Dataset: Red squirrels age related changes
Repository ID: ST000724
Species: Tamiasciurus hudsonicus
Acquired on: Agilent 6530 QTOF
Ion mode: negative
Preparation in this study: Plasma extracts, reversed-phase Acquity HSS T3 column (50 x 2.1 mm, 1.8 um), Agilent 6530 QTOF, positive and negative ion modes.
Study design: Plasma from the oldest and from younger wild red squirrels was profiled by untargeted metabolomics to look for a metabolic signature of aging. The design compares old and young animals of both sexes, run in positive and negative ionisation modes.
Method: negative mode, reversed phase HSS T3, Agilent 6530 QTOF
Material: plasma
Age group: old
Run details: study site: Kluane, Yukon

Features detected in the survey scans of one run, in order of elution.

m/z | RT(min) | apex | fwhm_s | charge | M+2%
222.978 | 5.90 | 2.8e3 | 6 | 1 | 37
327.858 | 5.90 | 1.9e3 | 6 | - | -
290.891 | 5.90 | 1.8e3 | 7 | - | -
325.860 | 5.90 | 1.8e3 | 6 | - | -
292.889 | 5.90 | 1.3e3 | 5 | - | -
188.092 | 5.94 | 3.3e3 | 7 | - | -
181.051 | 5.99 | 1.4e3 | 5 | - | -
250.072 | 6.08 | 2.1e3 | 7 | 1 | -
190.928 | 6.21 | 1.5e3 | 187 | - | -
199.058 | 6.31 | 1.9e3 | 6 | - | -
215.032 | 6.34 | 1.3e3 | 34 | - | -
242.944 | 6.35 | 1.4e3 | 35 | - | -
201.023 | 6.38 | 3.8e3 | 6 | 1 | -
299.068 | 6.44 | 4.1e3 | 4 | 1 | -
135.045 | 6.44 | 2.5e3 | 5 | - | -
267.055 | 6.45 | 3.4e3 | 5 | 1 | 35
289.036 | 6.45 | 2.4e3 | 5 | - | -
397.105 | 6.50 | 4.2e3 | 5 | 1 | 39
429.116 | 6.50 | 2.4e3 | 6 | 1 | -
327.108 | 6.50 | 1.8e3 | 4 | - | -
419.086 | 6.50 | 1.3e3 | 5 | - | -
203.092 | 6.53 | 2.2e3 | 5 | - | -
199.058 | 6.56 | 2.4e3 | 7 | - | -
259.816 | 6.59 | 1.3e3 | 7 | - | -
160.841 | 6.60 | 6.4e3 | 8 | - | -
317.075 | 6.60 | 5.2e3 | 5 | 1 | -
255.822 | 6.60 | 2.9e3 | 184 | - | -
190.050 | 6.60 | 4.5e3 | 6 | - | -
205.839 | 6.60 | 2.8e3 | 162 | - | -
307.047 | 6.60 | 2.5e3 | 6 | - | -
164.835 | 6.61 | 2.0e3 | 7 | - | -
219.846 | 6.61 | 1.3e3 | 9 | - | -
215.033 | 6.65 | 1.6e3 | 55 | - | -
233.043 | 6.66 | 2.3e3 | 3 | 1 | -
223.014 | 6.67 | 1.5e3 | 5 | - | -
242.943 | 6.67 | 1.3e3 | 20 | - | -
413.122 | 6.74 | 4.3e3 | 5 | 1 | -
383.110 | 6.74 | 2.0e3 | 5 | 1 | -
239.143 | 6.74 | 1.9e3 | 3 | 1 | -
381.111 | 6.75 | 5.5e3 | 5 | - | -
283.133 | 6.75 | 5.4e3 | 5 | 1 | -
403.094 | 6.75 | 1.8e3 | 6 | 1 | 45
361.146 | 6.76 | 1.4e3 | 8 | - | -
241.114 | 6.82 | 1.5e3 | 4 | - | -
283.083 | 6.84 | 6.0e3 | 6 | 1 | -
273.095 | 6.84 | 1.7e3 | 3 | - | -
192.066 | 6.88 | 2.6e3 | 5 | 1 | -
134.865 | 6.94 | 2.0e3 | 119 | - | -
161.045 | 6.95 | 2.1e3 | 202 | - | -
172.098 | 6.98 | 5.7e3 | 5 | 1 | -
163.040 | 7.05 | 4.9e3 | 5 | 1 | -
207.010 | 7.09 | 2.4e3 | 7 | - | -
207.048 | 7.10 | 2.0e3 | 17 | - | -
143.071 | 7.20 | 3.3e3 | 9 | - | -
138.021 | 7.20 | 1.5e3 | 6 | - | -
206.082 | 7.21 | 1.3e3 | 8 | - | -
233.042 | 7.23 | 1.4e3 | 7 | - | -
180.973 | 7.27 | 1.8e3 | 156 | - | -
197.023 | 7.29 | 1.7e3 | 67 | - | -
240.085 | 7.33 | 2.2e3 | 5 | - | -
163.040 | 7.33 | 1.7e3 | 6 | - | -
435.130 | 7.34 | 1.5e3 | 5 | 1 | -
179.051 | 7.42 | 1.4e3 | 10 | - | -
203.093 | 7.43 | 2.1e3 | 6 | - | -
363.127 | 7.50 | 2.8e3 | 4 | - | -
179.045 | 7.51 | 1.3e3 | 5 | - | -
413.122 | 7.55 | 6.0e3 | 5 | 1 | 6
435.105 | 7.55 | 1.3e3 | 6 | - | -
204.066 | 7.56 | 6.0e3 | 6 | - | -
403.095 | 7.56 | 2.8e3 | 5 | 1 | 39
205.065 | 7.58 | 1.7e3 | 10 | - | -
295.140 | 7.60 | 5.5e3 | 6 | 1 | -
285.111 | 7.60 | 1.9e3 | 6 | 1 | 49
208.061 | 7.61 | 2.2e3 | 5 | - | -
242.944 | 7.63 | 1.4e3 | 50 | - | -
222.990 | 7.64 | 1.8e3 | 6 | - | -
164.928 | 7.65 | 2.0e3 | 173 | - | -
233.021 | 7.65 | 1.7e3 | 6 | - | -
217.107 | 7.67 | 1.5e3 | 5 | - | -
421.137 | 7.74 | 3.5e3 | 4 | - | -
375.134 | 7.75 | 1.7e3 | 5 | - | -
411.107 | 7.75 | 1.8e3 | 5 | - | -
102.957 | 7.75 | 1.6e3 | 54 | - | -
145.042 | 7.80 | 7.8e3 | 5 | - | -
144.045 | 7.81 | 1.9e3 | 5 | - | -
181.016 | 7.81 | 1.4e3 | 6 | - | -
297.098 | 7.85 | 2.9e3 | 5 | 1 | -
469.113 | 7.85 | 1.6e3 | 5 | 1 | -
207.080 | 7.87 | 2.2e3 | 6 | - | -
469.116 | 7.87 | 1.9e3 | 4 | 1 | -
186.113 | 7.88 | 3.4e3 | 4 | - | -
274.070 | 7.88 | 1.6e3 | 5 | - | -
279.122 | 7.90 | 1.5e3 | 5 | - | -
172.098 | 7.90 | 1.3e3 | 5 | - | -
336.109 | 7.93 | 1.6e3 | 6 | - | -
224.056 | 7.94 | 1.4e3 | 8 | - | -
207.836 | 7.95 | 2.4e3 | 153 | - | -
363.070 | 8.00 | 1.9e3 | 5 | - | -
377.135 | 8.07 | 2.8e3 | 5 | 1 | -
197.025 | 8.08 | 1.9e3 | 13 | - | -
174.956 | 8.09 | 6.1e3 | 187 | - | -
313.083 | 8.09 | 1.3e3 | 6 | - | -
207.930 | 8.22 | 1.3e3 | 40 | - | -
242.945 | 8.24 | 1.4e3 | 21 | - | -
180.973 | 8.30 | 1.7e3 | 30 | - | -
242.943 | 8.32 | 1.5e3 | 19 | - | -
178.977 | 8.37 | 2.2e3 | 220 | - | -
245.049 | 8.37 | 2.0e3 | 11 | - | -
575.197 | 8.39 | 1.4e3 | 5 | 1 | -
202.108 | 8.40 | 4.7e3 | 6 | 1 | -
205.012 | 8.40 | 1.3e3 | 8 | - | -
297.038 | 8.41 | 1.5e3 | 7 | - | -
194.983 | 8.42 | 1.5e3 | 8 | - | -
222.000 | 8.44 | 1.3e3 | 9 | - | -
195.063 | 8.45 | 5.7e3 | 5 | 1 | -
263.051 | 8.45 | 1.4e3 | 3 | - | -
307.140 | 8.45 | 1.4e3 | 5 | - | -
215.092 | 8.46 | 1.4e3 | 6 | - | -
179.048 | 8.52 | 1.6e3 | 6 | - | -
171.066 | 8.56 | 5.7e3 | 6 | 1 | -
140.986 | 8.57 | 3.5e3 | 294 | - | -
174.056 | 8.58 | 2.7e3 | 5 | - | -
471.076 | 8.61 | 2.4e3 | 3 | - | -
781.214 | 8.61 | 3.7e3 | 5 | 1 | -
404.096 | 8.61 | 2.6e3 | 4 | - | -
771.216 | 8.61 | 2.0e3 | 3 | - | -
491.063 | 8.63 | 1.4e3 | 9 | - | -
435.165 | 8.63 | 1.3e3 | 9 | - | -
817.145 | 8.64 | 6.1e3 | 7 | - | -
509.971 | 8.64 | 4.6e3 | 6 | 1 | 17
508.976 | 8.64 | 3.4e3 | 7 | - | -
775.227 | 8.64 | 3.3e3 | 8 | - | -
791.200 | 8.64 | 1.4e3 | 7 | - | -
471.008 | 8.65 | 3.3e3 | 10 | - | -
221.133 | 8.65 | 3.1e3 | 6 | 1 | -
820.140 | 8.65 | 2.5e3 | 7 | - | -
143.086 | 8.66 | 4.8e3 | 5 | 1 | -
391.140 | 8.66 | 4.8e3 | 6 | 1 | -
283.134 | 8.66 | 3.0e3 | 6 | 1 | -
693.626 | 8.66 | 6.0e3 | 4 | - | -
473.006 | 8.66 | 2.5e3 | 11 | - | -
347.304 | 8.66 | 2.1e3 | 3 | - | -
729.231 | 8.66 | 1.8e3 | 6 | 1 | -
445.061 | 8.66 | 1.4e3 | 6 | - | -
383.282 | 8.66 | 1.4e3 | 6 | - | -
443.104 | 8.67 | 2.3e3 | 6 | - | -
521.238 | 8.67 | 2.0e3 | 5 | 1 | -
755.248 | 8.67 | 1.3e3 | 6 | - | -
408.130 | 8.68 | 2.1e3 | 7 | 1 | -
776.229 | 8.68 | 1.9e3 | 7 | - | -
175.097 | 8.68 | 1.7e3 | 7 | - | -
441.123 | 8.68 | 1.5e3 | 9 | - | -
779.248 | 8.69 | 1.6e3 | 8 | - | -
781.224 | 8.71 | 4.6e3 | 3 | - | -
475.092 | 8.71 | 4.4e3 | 10 | 1 | -
479.112 | 8.71 | 1.5e3 | 10 | - | -
481.110 | 8.71 | 4.6e3 | 6 | 1 | -
782.217 | 8.71 | 2.1e3 | 4 | - | -
565.988 | 8.71 | 1.7e3 | 5 | 1 | -
405.092 | 8.72 | 4.1e3 | 6 | 1 | -
471.076 | 8.72 | 2.3e3 | 6 | 1 | 48
157.087 | 8.72 | 1.5e3 | 7 | - | -
543.080 | 8.73 | 1.3e3 | 5 | 1 | -
187.098 | 8.75 | 1.5e3 | 5 | - | -
204.067 | 8.77 | 3.7e3 | 5 | 1 | -
405.117 | 8.83 | 1.9e3 | 5 | - | -
242.945 | 8.83 | 1.5e3 | 15 | - | -
255.822 | 8.85 | 2.3e3 | 17 | - | -
145.087 | 8.86 | 1.5e3 | 5 | - | -
190.928 | 8.86 | 1.4e3 | 22 | - | -
219.123 | 8.87 | 2.7e3 | 6 | 1 | -
207.837 | 8.88 | 2.3e3 | 17 | - | -
143.071 | 8.90 | 2.7e3 | 8 | - | -
236.093 | 8.91 | 5.1e3 | 5 | 1 | -
217.107 | 8.91 | 2.3e3 | 8 | - | -
249.080 | 8.92 | 5.2e3 | 9 | - | -
359.127 | 8.92 | 1.6e3 | 5 | 1 | -
257.819 | 9.01 | 2.4e3 | 17 | - | -
309.045 | 9.02 | 1.3e3 | 8 | - | -
483.124 | 9.06 | 3.5e3 | 6 | 1 | -
477.109 | 9.06 | 2.5e3 | 5 | 1 | -
405.110 | 9.07 | 7.5e3 | 7 | 1 | 44
382.151 | 9.07 | 3.9e3 | 5 | - | -
159.102 | 9.07 | 3.0e3 | 5 | - | -
473.023 | 9.07 | 2.6e3 | 6 | 1 | 64
473.093 | 9.07 | 2.4e3 | 6 | 1 | -
509.991 | 9.07 | 1.8e3 | 5 | 1 | 36
405.108 | 9.08 | 7.9e3 | 6 | 1 | 42
507.991 | 9.08 | 1.7e3 | 5 | - | -
775.247 | 9.08 | 1.7e3 | 4 | 1 | 38
348.317 | 9.08 | 1.4e3 | 5 | - | -
207.930 | 9.22 | 1.3e3 | 44 | - | -
179.052 | 9.26 | 1.3e3 | 14 | - | -
363.180 | 9.29 | 1.4e3 | 5 | - | -
180.973 | 9.38 | 2.0e3 | 44 | - | -
349.106 | 9.47 | 2.0e3 | 5 | - | -
313.129 | 9.47 | 1.6e3 | 5 | - | -
207.050 | 9.48 | 1.4e3 | 46 | - | -
242.944 | 9.51 | 1.7e3 | 56 | - | -
229.108 | 9.54 | 2.8e3 | 10 | 1 | -
